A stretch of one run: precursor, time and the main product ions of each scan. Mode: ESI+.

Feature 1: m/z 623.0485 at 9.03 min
125.9928 | 50; 331.9531 | 83; 351.9608 | 68; 353.9541 | 86; 393.9704 | 204; 413.9741 | 84; 415.9731 | 125; 455.9882 | 150; 475.9942 | 158; 477.9895 | 385; 540.0059 | 999; 541.0040 | 63; 558.0145 | 259; 559.0195 | 43

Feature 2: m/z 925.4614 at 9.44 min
226.9520 | 999; 358.9795 | 324; 471.2173 | 428; 643.1315 | 324

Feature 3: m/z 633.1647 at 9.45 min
90.9773 | 560; 123.0420 | 732; 137.0533 | 377; 184.8841 | 387; 205.0534 | 460; 219.1342 | 340; 226.9519 | 999; 233.1156 | 366; 295.1455 | 330; 301.0639 | 466; 329.2055 | 335; 341.1248 | 361; 357.0664 | 408; 631.4881 | 612

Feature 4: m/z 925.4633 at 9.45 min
123.0424 | 662; 184.8919 | 619; 226.9482 | 891; 237.1076 | 891; 513.2309 | 999; 514.8879 | 641; 582.8749 | 652

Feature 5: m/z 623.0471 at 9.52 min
274.9313 | 55; 331.9517 | 81; 351.9584 | 83; 393.9683 | 235; 413.9745 | 84; 415.9724 | 84; 455.9873 | 236; 457.9799 | 90; 475.9919 | 109; 477.9910 | 379; 478.9902 | 71; 540.0052 | 999; 541.0090 | 125; 558.0192 | 283

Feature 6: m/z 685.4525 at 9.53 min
64.9776 | 601; 83.0606 | 666; 123.0388 | 971; 132.9885 | 999; 158.9660 | 861; 169.0464 | 694; 216.9217 | 888; 221.1222 | 703; 223.1014 | 869; 226.9492 | 786; 239.0942 | 684; 251.1240 | 592; 253.1042 | 601; 311.1398 | 694

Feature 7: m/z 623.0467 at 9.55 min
125.9905 | 94; 289.9436 | 58; 329.9599 | 67; 331.9571 | 96; 393.9721 | 251; 413.9785 | 173; 415.9724 | 156; 455.9884 | 217; 457.9879 | 133; 475.9952 | 302; 477.9909 | 347; 540.0069 | 999; 541.0094 | 97; 558.0132 | 340

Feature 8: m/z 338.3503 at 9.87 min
69.0698 | 772; 81.0703 | 534; 83.0856 | 999; 93.0694 | 707; 95.0855 | 750; 97.0645 | 536; 97.1008 | 512; 100.0761 | 526; 107.0857 | 564; 109.1012 | 364; 111.0803 | 557; 121.1012 | 360; 135.1168 | 577; 149.1317 | 352

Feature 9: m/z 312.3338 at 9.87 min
83.0861 | 360; 88.0755 | 999; 102.0909 | 635; 111.0743 | 258; 200.2027 | 577

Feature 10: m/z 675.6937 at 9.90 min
95.0852 | 37; 100.0757 | 37; 109.0997 | 41; 111.1172 | 40; 125.1314 | 46; 128.1074 | 49; 137.1329 | 41; 149.1330 | 58; 200.9541 | 62; 303.3056 | 129; 321.3159 | 245; 322.3166 | 59; 338.3413 | 999; 339.3452 | 266

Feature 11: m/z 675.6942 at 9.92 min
97.1015 | 85; 114.0918 | 62; 121.1021 | 69; 135.1189 | 61; 149.1331 | 69; 170.1563 | 61; 200.9517 | 74; 240.2302 | 64; 303.3045 | 170; 304.3120 | 62; 321.3150 | 230; 322.3195 | 68; 338.3416 | 999; 339.3434 | 295

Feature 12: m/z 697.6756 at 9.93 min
90.9766 | 51; 123.0426 | 143; 124.0468 | 40; 158.9650 | 36; 183.0639 | 51; 184.8887 | 35; 197.0789 | 63; 200.9525 | 73; 216.9213 | 55; 226.9528 | 184; 277.1432 | 51; 295.1532 | 35; 360.3236 | 999; 361.3248 | 186

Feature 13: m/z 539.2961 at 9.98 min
64.9774 | 152; 123.0424 | 461; 137.0574 | 127; 179.0674 | 192; 181.0847 | 246; 195.0994 | 211; 200.9529 | 999; 209.0787 | 127; 237.1103 | 367; 251.1282 | 244; 256.2646 | 173; 295.1513 | 135; 311.1445 | 135; 537.2606 | 303

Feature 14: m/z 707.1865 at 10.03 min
123.0420 | 483; 163.0753 | 292; 200.9528 | 473; 207.0316 | 296; 211.0924 | 531; 223.0936 | 339; 226.9503 | 951; 237.1142 | 999; 355.0746 | 339; 407.2068 | 335; 518.4229 | 354; 607.4005 | 368; 678.4667 | 315; 705.3840 | 368

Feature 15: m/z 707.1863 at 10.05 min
123.0420 | 556; 137.0572 | 531; 195.1020 | 768; 200.9520 | 999; 216.9229 | 643; 226.9521 | 656; 232.9121 | 543; 233.1198 | 624; 237.1087 | 643; 251.1246 | 662; 253.1090 | 562; 279.1251 | 624; 293.1351 | 781; 309.1263 | 487

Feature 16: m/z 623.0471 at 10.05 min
193.0838 | 72; 226.9530 | 85; 331.9554 | 159; 351.9546 | 74; 393.9727 | 174; 413.9800 | 109; 415.9702 | 81; 455.9978 | 104; 475.9988 | 107; 477.9870 | 367; 478.9893 | 67; 540.0078 | 999; 541.0085 | 122; 558.0159 | 284

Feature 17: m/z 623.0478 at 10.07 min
158.9644 | 66; 226.9495 | 109; 291.9424 | 66; 311.1506 | 73; 393.9703 | 162; 413.9734 | 113; 415.9739 | 156; 455.9821 | 126; 457.9829 | 83; 475.9922 | 217; 477.9888 | 321; 540.0063 | 999; 541.0061 | 143; 558.0167 | 332

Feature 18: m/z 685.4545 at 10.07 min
123.0408 | 875; 137.0596 | 746; 177.0877 | 464; 200.9541 | 529; 206.8956 | 517; 209.0803 | 923; 211.0962 | 588; 216.9248 | 493; 226.9515 | 999; 253.1096 | 576; 295.1180 | 476; 357.0668 | 452; 557.2920 | 458; 683.3151 | 647

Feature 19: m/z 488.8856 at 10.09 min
80.9474 | 242; 90.9781 | 186; 123.0402 | 259; 158.9590 | 225; 184.8905 | 225; 207.1027 | 197; 211.0909 | 246; 216.9224 | 999; 218.9222 | 255; 223.0976 | 176; 226.9481 | 401; 351.1771 | 191; 352.8950 | 191; 487.3610 | 297

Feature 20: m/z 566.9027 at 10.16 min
123.0460 | 82; 158.9652 | 183; 226.9516 | 999; 235.1316 | 82; 237.1086 | 238; 251.1265 | 145; 253.1022 | 89; 263.1301 | 113; 295.1484 | 96; 309.1338 | 80; 309.1687 | 100; 362.9249 | 94; 565.2620 | 138; 565.3747 | 95

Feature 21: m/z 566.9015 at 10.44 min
123.0423 | 176; 137.0570 | 104; 158.9619 | 138; 163.0742 | 73; 197.0780 | 108; 209.0824 | 73; 226.9514 | 999; 227.9583 | 87; 251.1257 | 157; 295.1562 | 100; 362.9262 | 186; 365.1603 | 91; 565.2585 | 78; 565.3198 | 126

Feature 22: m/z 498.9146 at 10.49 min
90.9770 | 156; 123.0419 | 232; 158.9651 | 562; 197.0789 | 157; 221.1148 | 95; 226.9519 | 999; 235.1269 | 122; 237.1092 | 87; 253.1064 | 214; 253.1429 | 104; 295.1538 | 133; 309.1638 | 99; 496.2944 | 95; 497.2339 | 238

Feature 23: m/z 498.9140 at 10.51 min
90.9772 | 145; 123.0405 | 170; 137.0586 | 115; 158.9624 | 528; 195.0993 | 108; 226.9515 | 999; 237.1131 | 139; 252.8729 | 111; 253.1050 | 128; 295.1483 | 152; 311.1433 | 97; 369.1869 | 115; 497.2357 | 116; 497.2770 | 140

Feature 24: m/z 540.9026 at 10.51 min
123.0412 | 141; 181.0860 | 86; 200.9524 | 999; 216.9230 | 102; 237.1120 | 134; 249.1078 | 97; 251.1280 | 90; 265.1416 | 78; 295.1086 | 76; 295.1530 | 133; 296.1546 | 111; 336.9273 | 273; 404.9179 | 80; 539.2861 | 323

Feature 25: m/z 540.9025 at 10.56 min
90.9774 | 78; 123.0411 | 178; 137.0567 | 178; 181.0821 | 106; 197.0789 | 99; 200.9517 | 999; 211.0959 | 100; 223.0976 | 86; 237.1093 | 321; 309.1263 | 124; 336.9279 | 204; 409.2211 | 108; 538.2729 | 86; 539.2842 | 264

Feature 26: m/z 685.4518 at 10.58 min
158.9641 | 174; 179.0709 | 150; 195.0975 | 141; 197.0803 | 128; 216.9235 | 391; 218.9191 | 132; 221.1131 | 130; 223.0942 | 199; 226.9516 | 999; 281.1382 | 144; 337.1656 | 135; 385.1830 | 163; 683.3770 | 166; 683.6298 | 197

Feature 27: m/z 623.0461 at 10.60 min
123.0429 | 178; 158.9667 | 200; 179.0693 | 117; 200.9550 | 111; 211.0961 | 106; 216.9231 | 211; 226.9518 | 404; 237.1111 | 120; 455.9900 | 169; 475.9936 | 166; 477.9880 | 331; 540.0079 | 999; 541.0197 | 190; 558.0145 | 454

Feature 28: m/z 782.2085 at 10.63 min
107.9677 | 273; 123.0457 | 385; 137.0565 | 396; 147.0025 | 363; 200.9507 | 323; 216.9239 | 458; 226.9533 | 999; 237.1067 | 305; 295.1490 | 273; 345.1577 | 247; 351.1843 | 465; 410.8607 | 251; 457.2037 | 273; 476.9308 | 247

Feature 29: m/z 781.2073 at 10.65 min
137.0554 | 240; 158.9642 | 360; 181.0832 | 269; 197.0814 | 309; 200.9510 | 465; 216.9206 | 549; 226.9538 | 999; 279.1220 | 309; 293.1317 | 371; 305.1760 | 240; 366.1941 | 236; 367.1782 | 269; 420.8881 | 280; 441.2097 | 334

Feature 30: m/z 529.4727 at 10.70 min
90.9757 | 520; 123.0404 | 382; 132.9873 | 322; 137.0569 | 516; 158.9648 | 999; 165.0555 | 411; 181.0833 | 340; 190.9240 | 348; 195.0632 | 277; 200.9548 | 400; 226.9521 | 580; 235.1339 | 288; 327.1371 | 284; 527.4528 | 647

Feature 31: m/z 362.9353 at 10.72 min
90.9773 | 999; 123.0399 | 87; 150.0704 | 84; 158.9643 | 743; 179.0660 | 161; 193.0864 | 100; 226.9521 | 291; 237.1142 | 125; 295.1150 | 114; 305.1397 | 115; 307.1531 | 192; 361.1520 | 146; 361.2115 | 84; 361.2702 | 127

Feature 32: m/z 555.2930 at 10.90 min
80.9494 | 258; 90.9772 | 701; 123.0407 | 447; 158.9681 | 416; 179.0691 | 321; 181.0852 | 230; 197.0837 | 203; 216.9237 | 999; 223.0961 | 256; 226.9518 | 865; 313.1801 | 352; 314.1814 | 207; 351.1759 | 211; 553.2925 | 360

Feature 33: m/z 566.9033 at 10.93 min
123.0421 | 52; 124.0492 | 58; 158.9641 | 164; 181.0816 | 88; 200.9536 | 48; 226.9509 | 999; 251.1265 | 51; 253.1033 | 79; 294.9378 | 59; 298.9786 | 51; 362.9224 | 153; 430.9225 | 76; 565.2598 | 78; 565.3033 | 139

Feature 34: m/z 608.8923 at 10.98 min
90.9765 | 84; 123.0424 | 79; 137.0573 | 61; 158.9627 | 122; 163.0721 | 65; 197.0752 | 66; 200.9518 | 999; 226.9546 | 84; 237.1095 | 102; 249.1143 | 78; 261.1460 | 77; 275.0830 | 64; 293.1359 | 62; 336.9280 | 236

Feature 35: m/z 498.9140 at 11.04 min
90.9757 | 209; 123.0414 | 182; 137.0553 | 69; 158.9641 | 563; 181.0829 | 78; 226.9514 | 999; 237.1091 | 94; 253.1393 | 87; 267.1197 | 57; 311.1467 | 64; 362.9236 | 82; 496.2530 | 62; 497.2348 | 81; 497.2657 | 53

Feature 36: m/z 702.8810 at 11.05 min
90.9757 | 100; 123.0427 | 95; 153.0579 | 64; 158.9644 | 196; 165.0879 | 75; 179.0702 | 100; 200.9499 | 184; 216.9218 | 93; 226.9516 | 999; 227.9583 | 67; 237.1088 | 81; 239.0930 | 75; 253.1065 | 101; 362.9251 | 78

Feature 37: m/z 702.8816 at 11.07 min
80.9496 | 63; 90.9787 | 100; 158.9649 | 152; 175.0340 | 68; 181.0844 | 68; 200.9526 | 71; 216.9264 | 67; 221.0838 | 62; 226.9529 | 999; 237.1103 | 99; 294.9396 | 94; 362.9234 | 194; 430.9220 | 74; 700.6371 | 78

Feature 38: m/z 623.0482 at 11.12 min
90.9761 | 310; 123.0450 | 145; 158.9640 | 257; 193.0842 | 158; 200.9508 | 189; 216.9235 | 201; 226.9530 | 488; 415.9777 | 174; 455.9911 | 189; 476.0010 | 200; 477.9922 | 401; 540.0054 | 999; 541.0096 | 136; 558.0150 | 422

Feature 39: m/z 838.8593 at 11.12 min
123.0390 | 91; 181.0831 | 95; 200.9545 | 138; 216.9208 | 130; 226.9523 | 999; 311.1433 | 75; 336.9337 | 99; 362.9274 | 377; 407.1976 | 75; 414.9671 | 81; 425.2132 | 76; 430.9172 | 362; 498.9023 | 114; 566.8829 | 108

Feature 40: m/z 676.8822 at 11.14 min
123.0425 | 197; 158.9668 | 96; 169.0484 | 73; 179.0684 | 78; 195.0997 | 80; 200.9534 | 999; 216.9244 | 140; 218.9160 | 76; 224.1005 | 89; 226.9512 | 365; 239.1262 | 100; 336.9301 | 334; 673.3939 | 74; 673.5606 | 135

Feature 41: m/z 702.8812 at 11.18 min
137.0591 | 105; 158.9635 | 71; 197.0798 | 79; 200.9533 | 131; 207.0954 | 67; 216.9219 | 82; 226.9511 | 999; 227.9569 | 79; 237.1111 | 97; 294.9350 | 58; 362.9224 | 60; 430.9185 | 89; 699.4174 | 69; 699.6391 | 63

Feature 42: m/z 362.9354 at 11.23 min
90.9765 | 999; 91.9803 | 49; 123.0405 | 110; 158.9639 | 485; 193.0870 | 62; 209.0785 | 62; 226.9513 | 191; 237.1084 | 92; 265.1406 | 65; 305.1350 | 79; 305.1718 | 55; 361.1859 | 92; 361.2365 | 66; 361.2736 | 87

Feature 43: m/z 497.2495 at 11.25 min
83.0620 | 86; 90.9766 | 956; 123.0415 | 201; 158.9634 | 999; 165.0543 | 118; 179.0679 | 100; 180.0714 | 96; 226.9520 | 469; 235.1286 | 101; 237.1075 | 193; 253.1373 | 86; 318.7948 | 230; 323.1413 | 164; 495.2573 | 108

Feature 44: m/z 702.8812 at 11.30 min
123.0418 | 101; 153.0512 | 69; 158.9650 | 82; 181.0829 | 89; 197.0784 | 69; 200.9501 | 89; 216.9211 | 117; 226.9525 | 999; 237.1079 | 67; 362.9272 | 268; 430.9130 | 102; 671.3830 | 257; 672.3867 | 141; 699.6357 | 99

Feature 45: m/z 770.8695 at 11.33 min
103.0133 | 82; 123.0412 | 214; 137.0577 | 81; 158.9644 | 144; 200.9541 | 95; 211.0959 | 84; 221.1116 | 92; 226.9510 | 999; 294.9357 | 112; 295.1496 | 150; 362.9263 | 435; 430.9169 | 196; 767.6536 | 82; 767.7240 | 95

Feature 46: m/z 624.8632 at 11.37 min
80.9487 | 21; 90.9761 | 38; 158.9615 | 34; 200.9520 | 43; 216.9236 | 100; 226.9519 | 55; 323.1811 | 21; 393.9697 | 41; 413.9713 | 26; 477.9866 | 33; 540.0045 | 87; 558.0156 | 34; 622.0298 | 999; 623.0285 | 163

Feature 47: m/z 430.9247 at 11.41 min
80.9498 | 41; 83.0594 | 37; 90.9769 | 999; 158.9623 | 449; 159.9677 | 38; 161.0165 | 40; 205.0859 | 26; 226.9494 | 152

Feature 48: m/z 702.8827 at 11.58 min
123.0429 | 100; 137.0567 | 40; 158.9683 | 83; 179.0652 | 40; 181.0826 | 100; 226.9522 | 999; 237.1046 | 38; 239.1323 | 57; 267.1208 | 46; 362.9258 | 148; 430.9163 | 55; 699.6127 | 43; 699.6398 | 52; 700.6335 | 54

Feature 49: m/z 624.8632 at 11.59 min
90.9759 | 24; 158.9633 | 53; 216.9236 | 79; 226.9515 | 84; 393.9695 | 21; 455.9818 | 22; 475.9950 | 31; 477.9856 | 34; 540.0018 | 101; 558.0194 | 58; 622.0288 | 999; 623.0335 | 185

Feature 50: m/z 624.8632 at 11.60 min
90.9767 | 50; 123.0399 | 48; 158.9647 | 56; 200.9541 | 25; 216.9229 | 77; 226.9518 | 124; 393.9684 | 28; 413.9713 | 36; 475.9924 | 21; 477.9872 | 31; 540.0040 | 101; 558.0146 | 41; 622.0289 | 999; 623.0317 | 158

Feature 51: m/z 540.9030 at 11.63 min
179.1031 | 64; 181.0854 | 89; 200.9512 | 999; 202.9571 | 77; 211.0970 | 68; 216.9205 | 121; 218.9186 | 66; 221.1135 | 67; 226.9518 | 125; 235.1275 | 104; 237.1114 | 146; 309.1655 | 66; 336.9282 | 295; 539.2834 | 241

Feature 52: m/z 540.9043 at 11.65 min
64.9788 | 106; 80.9458 | 77; 90.9775 | 106; 123.0406 | 108; 137.0582 | 93; 158.9669 | 80; 181.0831 | 120; 200.9523 | 999; 205.0435 | 87; 207.0964 | 66; 226.9550 | 98; 251.1254 | 87; 295.1541 | 76; 311.2898 | 113

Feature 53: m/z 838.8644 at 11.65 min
137.0571 | 84; 158.9644 | 98; 200.9581 | 101; 216.9243 | 72; 218.9226 | 81; 226.9513 | 999; 294.9445 | 143; 352.9019 | 76; 362.9262 | 404; 394.8862 | 87; 423.2082 | 109; 430.9061 | 504; 498.8985 | 133; 566.8879 | 94

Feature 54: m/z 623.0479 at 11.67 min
123.0425 | 216; 158.9640 | 293; 200.9565 | 156; 216.9211 | 348; 226.9504 | 658; 237.1099 | 120; 393.9728 | 172; 455.9931 | 200; 476.0003 | 191; 477.9925 | 445; 540.0032 | 999; 558.0174 | 315; 621.3225 | 117; 621.4107 | 125

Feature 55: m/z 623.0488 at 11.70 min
90.9765 | 201; 158.9633 | 498; 200.9524 | 214; 216.9226 | 335; 226.9509 | 680; 353.9560 | 143; 393.9767 | 195; 415.9783 | 224; 455.9897 | 223; 476.0031 | 163; 477.9912 | 321; 540.0067 | 999; 541.0034 | 208; 558.0247 | 265

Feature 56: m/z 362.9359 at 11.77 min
90.9774 | 999; 123.0403 | 65; 158.9649 | 827; 179.0982 | 46; 193.0819 | 121; 223.0943 | 67; 225.0724 | 68; 226.9504 | 313; 237.1102 | 120; 247.1647 | 43; 305.1323 | 80; 307.1529 | 111; 361.1572 | 90; 361.2407 | 68

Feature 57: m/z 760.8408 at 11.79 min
158.9636 | 198; 193.0857 | 82; 216.9249 | 394; 218.9197 | 132; 226.9510 | 999; 294.9384 | 104; 352.8929 | 126; 354.8984 | 86; 358.8528 | 79; 362.9261 | 180; 385.1787 | 86; 420.8866 | 139; 422.8815 | 91; 757.6016 | 94

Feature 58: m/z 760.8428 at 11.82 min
158.9640 | 72; 193.0831 | 73; 216.9205 | 297; 218.9163 | 62; 226.9524 | 999; 238.9878 | 73; 336.9279 | 77; 352.8969 | 239; 354.8951 | 112; 362.9255 | 115; 420.8852 | 201; 430.9175 | 82; 757.6378 | 62; 758.6533 | 77

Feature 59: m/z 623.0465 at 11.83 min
90.9782 | 100; 158.9659 | 114; 200.9498 | 216; 216.9242 | 242; 218.9214 | 166; 226.9513 | 999; 227.9593 | 113; 237.1088 | 136; 284.9078 | 103; 352.8981 | 238; 420.8839 | 126; 540.0046 | 150; 621.3043 | 132; 621.3576 | 132

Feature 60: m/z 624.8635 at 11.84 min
123.0424 | 22; 158.9619 | 49; 216.9212 | 84; 226.9514 | 105; 235.1331 | 21; 237.1112 | 26; 393.9631 | 23; 475.9918 | 31; 477.9901 | 68; 539.9996 | 82; 541.0071 | 21; 558.0175 | 46; 622.0288 | 999; 623.0322 | 173

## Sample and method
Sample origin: Homo sapiens
Acquired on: maXis
Preparation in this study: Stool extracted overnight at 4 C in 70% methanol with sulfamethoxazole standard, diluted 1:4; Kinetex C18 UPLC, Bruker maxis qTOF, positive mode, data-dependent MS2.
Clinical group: ulcerative colitis
Material: feces
Dataset: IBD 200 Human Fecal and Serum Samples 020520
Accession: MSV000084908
